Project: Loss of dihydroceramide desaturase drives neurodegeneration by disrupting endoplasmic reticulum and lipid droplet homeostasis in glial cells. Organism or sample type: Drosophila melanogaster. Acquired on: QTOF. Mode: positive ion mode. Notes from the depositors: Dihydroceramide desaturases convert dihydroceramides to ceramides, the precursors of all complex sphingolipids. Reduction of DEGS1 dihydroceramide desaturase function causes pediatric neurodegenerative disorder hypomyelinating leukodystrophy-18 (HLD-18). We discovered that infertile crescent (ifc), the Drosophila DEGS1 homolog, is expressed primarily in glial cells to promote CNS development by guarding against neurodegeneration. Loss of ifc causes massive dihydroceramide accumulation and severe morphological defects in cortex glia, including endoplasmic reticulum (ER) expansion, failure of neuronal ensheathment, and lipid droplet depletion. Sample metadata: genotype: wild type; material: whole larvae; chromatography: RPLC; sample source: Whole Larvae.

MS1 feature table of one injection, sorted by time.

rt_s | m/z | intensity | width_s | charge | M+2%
1415 | 919.847 | 1.7e3 | 7 | - | -
1415 | 907.772 | 6.4e3 | 6 | 1 | 20
1415 | 923.744 | 2.2e3 | 6 | 1 | -
1415 | 917.828 | 1.9e3 | 6 | - | -
1415 | 940.719 | 1.4e3 | 4 | - | -
1416 | 972.895 | 4.1e3 | 6 | 1 | 29
1416 | 929.829 | 2.0e3 | 8 | 1 | -
1416 | 504.353 | 1.7e3 | 160 | - | -
1416 | 986.910 | 6.1e3 | 6 | 1 | 31
1416 | 943.845 | 1.4e3 | 6 | - | -
1416 | 872.768 | 1.4e3 | 31 | - | -
1419 | 864.801 | 6.5e3 | 8 | - | -
1420 | 869.757 | 1.6e3 | 8 | 1 | -
1420 | 843.740 | 2.4e3 | 8 | 1 | -
1421 | 838.785 | 7.7e3 | 9 | 1 | 21
1421 | 865.804 | 4.3e3 | 8 | - | -
1422 | 890.816 | 2.1e3 | 11 | - | -
1429 | 201.103 | 1.9e3 | 77 | - | -
1429 | 138.128 | 1.5e3 | 50 | - | -
1430 | 857.756 | 3.1e3 | 6 | 1 | -
1431 | 962.911 | 8.9e3 | 5 | 1 | 28
1431 | 936.894 | 6.4e3 | 6 | 1 | 30
1431 | 948.895 | 5.8e3 | 5 | 1 | -
1431 | 922.879 | 5.6e3 | 6 | 1 | -
1431 | 883.772 | 4.7e3 | 5 | 1 | 21
1431 | 909.788 | 2.6e3 | 6 | 1 | -
1431 | 931.848 | 1.7e3 | 7 | - | -
1431 | 899.751 | 1.5e3 | 3 | - | -
1432 | 974.910 | 2.8e3 | 6 | 1 | -
1432 | 921.866 | 1.4e3 | 4 | - | -
1432 | 988.926 | 4.0e3 | 7 | 1 | 36
1433 | 123.087 | 2.1e3 | 28 | - | -
1433 | 930.847 | 1.7e3 | 8 | - | -
1434 | 344.233 | 1.6e3 | 28 | - | -
1438 | 893.833 | 1.5e3 | 21 | - | -
1438 | 123.090 | 2.1e3 | 5 | - | -
1439 | 866.816 | 3.4e3 | 10 | 1 | -
1439 | 473.265 | 1.4e3 | 31 | - | -
1440 | 96.068 | 1.4e3 | 16 | - | -
1445 | 950.910 | 3.9e3 | 5 | 1 | 35
1445 | 991.947 | 1.5e3 | 6 | - | -
1446 | 906.848 | 6.2e3 | 6 | 1 | -
1446 | 885.787 | 3.3e3 | 5 | 1 | -
1446 | 624.636 | 1.5e3 | 153 | - | -
1446 | 964.926 | 5.8e3 | 6 | 1 | 26
1446 | 976.927 | 1.7e3 | 7 | 1 | -
1447 | 990.943 | 1.9e3 | 6 | - | -
1447 | 932.863 | 2.3e3 | 10 | 1 | -
1448 | 90.976 | 1.4e3 | 8 | - | -
1449 | 806.795 | 1.4e3 | 5 | - | -
1450 | 493.408 | 1.5e3 | 64 | - | -
1453 | 894.847 | 3.0e3 | 9 | 1 | -
1456 | 424.363 | 1.4e3 | 38 | - | -
1456 | 639.658 | 1.3e3 | 97 | - | -
1458 | 979.945 | 2.6e3 | 6 | 1 | -
1459 | 992.957 | 5.9e3 | 6 | 1 | 27
1460 | 978.942 | 3.8e3 | 7 | - | -
1460 | 913.819 | 2.6e3 | 5 | 1 | -
1460 | 935.881 | 2.1e3 | 7 | - | -
1460 | 556.442 | 1.5e3 | 102 | - | -
1460 | 961.896 | 1.4e3 | 8 | - | -
1461 | 960.894 | 1.5e3 | 10 | - | -
1461 | 934.879 | 2.2e3 | 9 | - | -
1462 | 476.313 | 1.4e3 | 77 | - | -
1462 | 835.829 | 1.7e3 | 4 | - | -
1463 | 834.827 | 1.6e3 | 6 | - | -
1465 | 369.352 | 2.3e3 | 10 | - | -
1465 | 922.879 | 3.1e3 | 7 | 1 | -
1465 | 283.174 | 1.4e3 | 27 | - | -
1466 | 381.241 | 1.4e3 | 42 | - | -
1467 | 388.262 | 1.6e3 | 90 | - | -
1467 | 948.895 | 1.4e3 | 7 | - | -
1468 | 123.089 | 2.1e3 | 5 | - | -
1468 | 402.285 | 1.6e3 | 101 | - | -
1468 | 572.487 | 1.5e3 | 125 | - | -
1468 | 274.156 | 1.5e3 | 119 | - | -
1469 | 92.012 | 1.5e3 | 56 | - | -
1472 | 936.895 | 4.3e3 | 7 | 1 | -
1472 | 962.909 | 1.4e3 | 9 | 1 | -
1472 | 1020.988 | 1.4e3 | 9 | 1 | -
1475 | 344.233 | 1.3e3 | 18 | - | -
1475 | 93.037 | 1.4e3 | 17 | - | -
1476 | 862.858 | 2.4e3 | 6 | 1 | -
1476 | 951.913 | 1.9e3 | 9 | - | -
1477 | 452.394 | 1.3e3 | 31 | - | -
1482 | 540.447 | 1.4e3 | 169 | - | -
1482 | 213.191 | 1.4e3 | 53 | - | -
1482 | 965.930 | 1.5e3 | 7 | - | -
1482 | 74.096 | 1.4e3 | 39 | - | -
1484 | 964.926 | 2.3e3 | 8 | - | -
1484 | 96.068 | 1.5e3 | 24 | - | -
1485 | 493.408 | 1.4e3 | 55 | - | -
1487 | 59.060 | 1.7e3 | 41 | - | -
1489 | 890.889 | 4.5e3 | 5 | 1 | 24
1489 | 420.320 | 2.1e3 | 130 | - | -
1490 | 123.087 | 2.9e3 | 47 | - | -
1490 | 460.327 | 1.4e3 | 73 | - | -
1491 | 138.127 | 1.5e3 | 53 | - | -
1493 | 324.326 | 1.3e3 | 14 | - | -
1495 | 388.263 | 1.6e3 | 39 | - | -
